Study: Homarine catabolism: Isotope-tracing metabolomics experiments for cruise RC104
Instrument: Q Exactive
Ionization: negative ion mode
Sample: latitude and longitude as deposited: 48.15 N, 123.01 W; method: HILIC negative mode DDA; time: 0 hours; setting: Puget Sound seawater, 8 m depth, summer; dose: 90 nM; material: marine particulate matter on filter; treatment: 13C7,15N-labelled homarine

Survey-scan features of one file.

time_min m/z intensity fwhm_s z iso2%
8.18 76.9867 4.3e4 10 - -
8.18 93.0081 4.1e4 10 - -
8.18 173.0824 4.1e4 7 - -
8.18 189.0774 4.0e4 13 - -
8.18 177.0773 3.9e4 6 - -
8.18 134.0712 3.8e4 13 - -
8.18 121.0395 3.6e4 20 - -
8.18 198.0780 3.6e4 6 - -
8.18 162.0663 3.4e4 26 - -
8.18 172.0619 3.3e4 7 - -
8.18 111.0187 3.2e4 25 - -
8.18 90.0084 3.1e4 14 - -
8.18 116.0242 3.0e4 7 - -
8.18 135.0300 2.9e4 11 - -
8.18 160.9782 2.7e4 33 - -
8.18 135.0552 2.7e4 14 - -
8.18 187.0617 2.6e4 6 - -
8.18 164.0455 2.6e4 19 - -
8.18 133.0396 2.5e4 7 - -
8.18 160.0506 2.5e4 6 - -
8.18 119.0238 2.5e4 13 - -
8.18 104.0241 2.4e4 7 - -
8.18 173.0459 2.4e4 15 - -
8.18 161.0822 2.4e4 27 - -
8.18 216.0883 2.3e4 20 - -
8.18 174.0776 2.2e4 4 - -
8.18 69.0081 2.2e4 16 - -
8.18 190.0725 2.2e4 27 - -
8.18 119.0602 2.1e4 36 - -
8.18 138.0297 2.0e4 28 - -
8.18 117.0194 2.0e4 13 - -
8.18 150.0298 1.9e4 28 - -
8.18 152.0454 1.9e4 25 - -
8.18 127.0501 1.8e4 15 - -
8.18 185.0824 1.8e4 29 - -
8.18 160.0619 1.8e4 13 - -
8.18 166.0612 1.8e4 17 - -
8.18 89.0132 1.7e4 32 - -
8.18 161.0456 1.7e4 13 - -
8.18 156.0557 1.7e4 7 - -
8.18 191.0566 1.6e4 13 - -
8.18 162.0412 1.4e4 20 - -
8.18 115.0136 1.4e4 17 - -
8.18 178.0614 1.4e4 14 - -
8.18 118.9650 1.2e4 24 - -
8.18 115.0500 1.2e4 30 - -
8.18 158.0713 1.1e4 8 - -
8.20 84.0191 1.7e4 17 - -
8.20 140.0454 1.6e4 33 - -
8.20 322.9181 1.5e4 57 - -
8.20 184.0620 1.5e4 41 - -
8.22 129.0375 2.6e4 17 - -
8.22 164.9704 2.0e4 22 - -
8.22 104.9849 1.9e4 53 - -
8.22 267.0734 1.7e4 17 - -
8.25 206.1623 1.4e4 23 - -
8.25 61.9904 1.2e4 43 - -
8.29 211.2787 4.0e4 7 - -
8.29 139.0154 3.9e4 15 - -
8.29 130.9824 2.4e4 25 - -
8.29 225.0886 2.2e4 10 - -
8.29 170.9959 2.2e4 25 - -
8.29 110.0428 2.2e4 38 - -
8.29 162.0775 1.7e4 30 - -
8.29 200.0934 1.6e4 10 - -
8.32 61.0361 3.1e4 14 - -
8.32 61.0024 1.4e4 34 - -
8.34 136.8619 1.7e4 54 - -
8.34 127.8961 1.3e4 37 - -
8.34 248.9729 1.2e4 40 - -
8.36 132.8667 5.3e4 87 - -
8.36 174.9734 2.4e4 52 - -
8.36 116.8987 1.6e4 48 - -
8.36 94.9630 1.2e4 18 - -
8.41 61.0166 4.5e4 12 - -
8.41 194.0301 2.4e4 18 - -
8.41 103.9882 1.8e4 54 - -
8.41 214.9331 1.5e4 33 - -
8.41 146.0448 1.4e4 42 - -
8.43 61.1150 5.9e4 5 - -
8.45 159.8858 2.0e4 23 - -
8.45 119.0337 1.3e4 30 - -
8.47 172.9759 7.5e4 92 - -
8.47 154.0499 2.6e4 18 - -
8.47 156.9384 1.8e4 78 - -
8.47 188.9535 1.6e4 43 - -
8.49 61.0166 4.4e4 5 - -
8.49 202.0727 2.1e4 54 - -
8.49 122.9663 2.0e4 34 - -
8.49 268.0708 1.7e4 133 - -
8.49 161.0459 1.4e4 23 - -
8.52 158.0713 1.2e4 5 - -
8.54 131.0351 6.2e4 11 - -
8.54 121.0282 2.3e4 5 - -
8.54 198.0778 1.9e4 16 - -
8.54 69.0081 1.6e4 14 - -
8.54 210.0776 1.5e4 22 - -
8.54 109.0758 1.3e4 45 - -
8.56 159.0666 4.5e4 14 - -
8.56 116.0241 2.6e4 8 - -
8.56 264.9277 1.3e4 11 - -
8.58 125.0344 3.4e4 10 - -
8.58 177.0772 2.4e4 14 - -
8.58 135.0664 1.8e4 31 - -
8.58 120.0190 1.4e4 13 - -
8.58 190.0725 1.3e4 26 - -
8.58 110.0234 1.2e4 18 - -
8.58 240.9458 1.1e4 30 - -
8.60 61.0167 7.1e4 9 - -
8.60 61.1148 6.9e4 4 - -
8.60 211.2788 4.1e4 20 - -
8.60 139.0501 1.9e4 19 - -
8.60 108.0384 1.6e4 11 - -
8.60 235.9531 1.4e4 85 - -
8.60 191.0932 1.4e4 18 - -
8.60 143.0703 1.1e4 12 - -
8.62 256.9463 3.9e4 48 - -
8.62 239.9492 1.2e4 11 - -
8.65 134.8637 3.3e4 90 - -
8.65 242.0778 1.8e4 20 - -
8.67 141.0658 3.7e4 14 - -
8.67 198.9554 3.7e4 83 - -
8.67 61.0170 3.6e4 8 - -
8.67 66.0084 3.3e4 17 - -
8.67 176.0919 2.8e4 13 - -
8.67 105.9346 2.5e4 13 - -
8.67 270.0656 1.5e4 27 - -
8.67 150.0298 1.5e4 11 - -
8.67 216.0883 1.4e4 16 - -
8.67 160.0619 1.2e4 17 - -
8.69 230.9668 1.7e4 24 - -
8.69 359.0651 1.2e4 13 - -
8.72 178.8145 3.5e4 9 - -
8.72 176.8164 2.7e4 9 - -
8.72 173.9766 2.3e4 60 - -
8.72 180.8122 1.2e4 8 - -
8.72 199.0565 1.1e4 9 - -
8.74 257.9471 1.4e4 52 - -
8.76 206.9518 2.8e4 39 - -
8.78 61.0358 3.4e4 39 - -
8.78 101.0231 1.9e4 11 - -
8.78 158.8502 1.7e4 11 - -
8.78 160.0969 1.5e4 14 - -
8.78 208.9491 1.2e4 15 - -
8.78 212.3618 1.2e4 10 - -
8.80 159.0665 4.1e4 17 - -
8.80 121.0282 3.0e4 33 - -
8.80 151.0444 2.7e4 19 - -
8.80 160.8483 2.3e4 10 - -
8.80 175.0615 2.3e4 12 - -
8.80 135.9815 2.0e4 34 - -
8.80 87.0074 1.5e4 127 - -
8.80 157.0107 1.3e4 13 - -
8.80 135.0347 1.2e4 11 - -
8.80 164.0455 1.1e4 11 - -
8.82 141.0002 7.6e4 85 - -
8.82 211.2787 4.3e4 5 - -
8.82 74.0234 2.4e4 37 - -
8.82 173.9767 2.1e4 11 - -
8.84 212.0941 8.4e4 9 - -
8.84 165.8934 3.4e4 9 - -
8.84 252.8838 3.2e4 31 - -
8.84 61.0037 1.5e4 12 - -
8.86 163.8955 4.5e4 9 - -
8.86 311.1685 1.5e4 16 - -
8.89 133.0144 3.9e4 16 - -
8.89 106.9795 3.6e4 13 - -
8.89 190.0213 3.3e4 17 - -
8.89 171.8468 3.1e4 19 - -
8.89 61.0256 2.7e4 7 - -
8.89 61.0093 1.5e4 23 - -
8.91 169.8486 6.7e4 48 - -
8.91 307.6772 4.3e4 49 - -
8.93 80.9108 4.9e4 20 - -
8.93 178.8432 3.7e4 15 - -
8.93 216.8974 2.5e4 21 - -
8.93 220.8933 2.4e4 31 - -
8.93 61.0138 2.3e4 33 - -
8.93 123.6930 1.5e4 45 - -
8.93 123.6704 1.5e4 59 - -
8.95 375.6044 8.0e4 42 - -
8.95 389.6683 5.1e4 20 - -
8.95 196.8970 5.1e4 47 - -
8.95 205.9001 3.6e4 14 - -
8.95 358.8731 3.4e4 21 - -
8.95 212.2363 3.3e4 19 - -
8.95 157.9968 1.8e4 20 - -
8.95 202.8199 1.6e4 20 - -
8.95 115.0055 1.4e4 19 - -
8.96 160.8420 6.1e4 14 - -
8.96 61.0361 6.1e4 23 - -
8.96 162.8399 3.5e4 8 - -
8.96 200.8222 3.3e4 14 - -
8.96 211.9117 3.3e4 16 - -
8.96 133.0314 3.1e4 61 - -
8.96 233.9315 3.0e4 16 - -
8.96 356.8751 2.9e4 14 - -
8.96 236.8899 2.3e4 20 - -
8.96 171.1381 2.0e4 10 - -
8.98 148.1120 4.4e4 154 - -
8.98 218.8954 3.4e4 40 - -
8.98 78.9221 3.2e4 16 - -
8.98 61.0365 3.1e4 12 - -
8.98 113.0344 1.8e4 15 - -
8.98 235.9298 1.6e4 17 - -
9.00 226.7603 7.1e4 51 - -
9.00 391.6661 4.9e4 32 - -
9.00 262.7384 3.3e4 11 - -
9.00 180.8412 3.3e4 21 - -
9.00 264.7363 2.5e4 8 - -
9.00 80.9020 2.4e4 23 - -
9.00 212.0254 1.6e4 54 - -
9.00 371.6082 1.5e4 12 - -
9.03 377.6023 5.4e4 36 - -
9.03 136.9083 3.8e4 45 - -
9.03 158.8440 2.8e4 35 - -
9.03 144.9202 2.2e4 12 - -
9.03 80.9288 2.0e4 12 - -
9.03 78.9045 1.7e4 32 - -
9.05 379.6004 1.9e4 14 - -
9.05 231.9337 1.8e4 27 - -
9.05 69.0081 1.6e4 11 - -
9.05 164.0455 1.6e4 16 - -
9.05 199.1695 1.6e4 11 - -
9.05 115.0388 1.5e4 14 - -
9.07 93.0332 7.7e4 84 - -
9.07 138.0218 4.7e4 15 - -
9.07 227.2010 1.7e4 22 - -
9.09 373.6064 5.0e4 43 - -
9.09 80.7278 1.6e4 19 - -
9.11 61.0170 5.9e4 11 - -
9.11 212.8743 5.2e4 39 - -
9.11 211.2788 4.9e4 24 - -
9.11 66.0084 3.1e4 25 - -
9.11 140.0454 1.5e4 13 - -
9.13 122.0347 6.7e4 6 - -
9.13 63.9994 3.3e4 29 - -
9.13 193.9724 2.2e4 14 - -
9.13 203.9021 1.4e4 13 - -
9.15 133.0508 8.4e4 6 - -
9.15 163.0615 8.2e4 7 - -
9.15 171.0666 7.6e4 7 - -
9.15 157.0509 7.2e4 14 - -
9.15 111.0551 6.5e4 21 - -
9.15 147.0665 6.4e4 7 - -
9.15 159.0666 6.4e4 18 - -
9.15 186.0776 5.6e4 11 - -
9.15 175.0616 5.5e4 7 - -
9.15 162.0662 5.4e4 9 - -
9.15 116.0704 4.9e4 19 - -
9.15 121.0395 4.7e4 6 - -
9.15 90.0084 3.8e4 6 - -
9.15 149.0458 3.2e4 30 - -
9.15 137.0345 3.2e4 16 - -
9.15 108.0554 3.2e4 11 - -
9.15 173.0824 3.1e4 25 - -
9.15 133.0395 3.0e4 14 - -
9.15 146.0348 2.8e4 6 - -
9.15 172.0619 2.8e4 47 - -
9.15 173.0459 2.6e4 10 - -
9.15 141.9215 2.4e4 38 - -
9.15 133.0588 2.2e4 11 - -
9.15 161.0459 2.2e4 14 - -
9.15 156.0556 2.2e4 16 - -
9.15 151.0251 1.9e4 19 - -
9.15 160.0507 1.8e4 16 - -
9.15 161.0822 1.8e4 13 - -
9.15 117.0192 1.6e4 11 - -
9.15 157.0105 1.5e4 16 - -
9.15 78.7368 1.2e4 13 - -
9.15 95.0601 1.2e4 13 - -
9.17 195.8999 1.7e4 22 - -
9.19 194.8992 4.2e4 51 - -
9.19 61.0204 1.6e4 26 - -
9.19 135.0301 1.3e4 11 - -
9.22 106.9423 1.8e4 22 - -
9.24 121.0282 3.1e4 24 - -
9.24 61.0033 1.9e4 31 - -
9.26 300.6847 5.3e4 50 - -
9.26 87.0438 5.0e4 50 - -
9.29 211.2791 4.8e4 6 - -
9.30 68.0128 5.8e4 8 - -
9.30 74.0234 3.2e4 18 - -
9.30 134.0712 3.1e4 28 - -
9.30 236.8899 2.3e4 21 - -
9.30 93.0445 2.1e4 18 - -
9.30 165.0772 1.9e4 37 - -
9.30 156.9384 1.8e4 39 - -
9.30 295.6888 1.8e4 46 - -
9.30 270.0653 1.6e4 17 - -
9.30 129.0545 1.4e4 8 - -
9.32 94.9125 2.4e4 56 - -
9.32 239.1397 2.2e4 18 - -
9.32 112.9843 1.4e4 18 - -
9.34 96.9761 6.8e4 163 - -
9.34 308.6758 5.6e4 53 - -
9.34 252.8901 2.2e4 48 - -
9.34 216.8973 2.1e4 14 - -
9.34 277.7576 1.4e4 17 - -
9.36 167.8506 6.0e4 35 - -
9.36 134.9594 5.5e4 99 - -
9.36 234.8920 2.0e4 12 - -
9.36 255.8887 1.6e4 7 - -
9.36 67.0288 1.5e4 11 - -
9.36 316.8035 1.4e4 8 - -
9.36 371.6088 1.3e4 13 - -
9.36 123.6476 1.3e4 32 - -
9.38 96.9835 2.7e4 94 - -
9.38 117.0909 1.6e4 26 - -
9.38 153.0658 1.5e4 14 - -
9.40 212.1315 4.1e4 18 - -
9.40 192.9717 4.0e4 47 - -
9.40 61.1153 3.5e4 10 - -
9.40 156.9421 2.6e4 20 - -
9.40 80.9290 2.0e4 42 - -
9.40 174.9734 1.7e4 27 - -
9.40 115.0024 1.4e4 11 - -
9.42 138.9062 4.8e4 42 - -
9.42 254.8818 2.9e4 26 - -
9.42 142.9620 2.3e4 38 - -
9.42 144.9204 1.8e4 25 - -
9.42 173.9767 1.7e4 17 - -
9.42 115.0388 1.7e4 18 - -
9.42 128.0341 1.3e4 11 - -
9.44 80.9638 6.6e4 117 - -
9.44 63.9912 2.2e4 33 - -
9.44 101.0343 1.8e4 50 - -
9.44 158.9553 1.7e4 20 - -
9.44 197.8977 1.6e4 12 - -
9.44 61.0095 1.4e4 7 - -
9.47 61.0361 4.9e4 18 - -
9.47 212.0174 4.3e4 15 - -
9.47 151.0601 3.6e4 13 - -
9.47 80.9021 2.1e4 24 - -
9.47 116.9273 1.8e4 18 - -
9.47 157.9968 1.6e4 29 - -
9.47 139.9744 1.6e4 14 - -
9.47 176.9010 1.3e4 13 - -
9.49 144.0556 4.5e4 7 - -
9.49 191.9748 4.3e4 43 - -
9.49 189.0773 3.5e4 19 - -
9.49 114.0184 3.5e4 17 - -
9.49 146.0349 2.7e4 27 - -
9.49 96.9104 2.2e4 36 - -
9.49 161.0822 2.2e4 27 - -
9.49 187.0617 1.8e4 41 - -
9.49 135.0552 1.8e4 26 - -
9.51 118.0398 8.0e4 7 - -
9.51 146.0713 3.1e4 24 - -
9.51 160.0506 2.6e4 6 - -
9.51 254.8880 2.6e4 14 - -
9.51 121.0282 2.5e4 10 - -
9.51 116.0241 2.2e4 12 - -
9.51 161.0459 1.8e4 10 - -
9.51 135.0665 1.5e4 23 - -
9.53 212.8740 7.0e4 9 - -
9.53 211.2792 6.3e4 14 - -
9.53 159.0665 5.3e4 7 - -
9.53 202.0727 2.5e4 19 - -
9.53 228.0694 2.4e4 30 - -
9.53 152.0455 1.9e4 31 - -
9.53 212.1232 1.8e4 81 - -
9.53 81.1038 1.7e4 19 - -
9.53 78.9047 1.6e4 27 - -
9.53 199.1695 1.6e4 19 - -
9.53 80.7278 1.5e4 16 - -
9.53 158.0713 1.2e4 9 - -
9.53 103.9189 1.2e4 19 - -
9.53 121.0031 1.2e4 31 - -
9.55 155.9993 5.1e4 44 - -
9.55 211.9116 3.7e4 19 - -
9.55 94.9917 2.2e4 17 - -
9.55 61.0023 2.2e4 64 - -
9.55 146.0964 2.0e4 63 - -
9.55 80.8771 1.8e4 13 - -
9.55 106.9424 1.6e4 16 - -
9.55 109.0758 1.4e4 35 - -
9.55 282.0844 1.2e4 7 - -
9.57 148.9608 8.6e4 39 - -
9.57 105.9881 2.4e4 23 - -
9.57 212.2361 2.4e4 17 - -
9.57 220.8933 1.4e4 13 - -
9.57 78.9306 1.3e4 16 - -
9.57 172.0457 1.3e4 9 - -
9.57 193.9724 1.3e4 14 - -
9.59 331.6547 2.0e4 7 - -
9.59 127.0501 1.4e4 19 - -
9.61 157.0001 1.9e4 17 - -
9.61 80.9291 1.6e4 28 - -
9.61 125.8983 1.6e4 12 - -
9.61 287.7050 1.4e4 7 - -
9.61 310.6742 1.3e4 11 - -
9.64 124.0504 6.7e4 13 - -
9.64 123.9008 3.9e4 17 - -
9.64 212.1317 3.8e4 28 - -
9.64 162.0663 3.6e4 30 - -
9.64 111.0187 3.0e4 7 - -
9.64 160.9533 1.1e4 19 - -
9.66 65.0132 7.7e4 17 - -
9.66 95.0238 5.8e4 18 - -
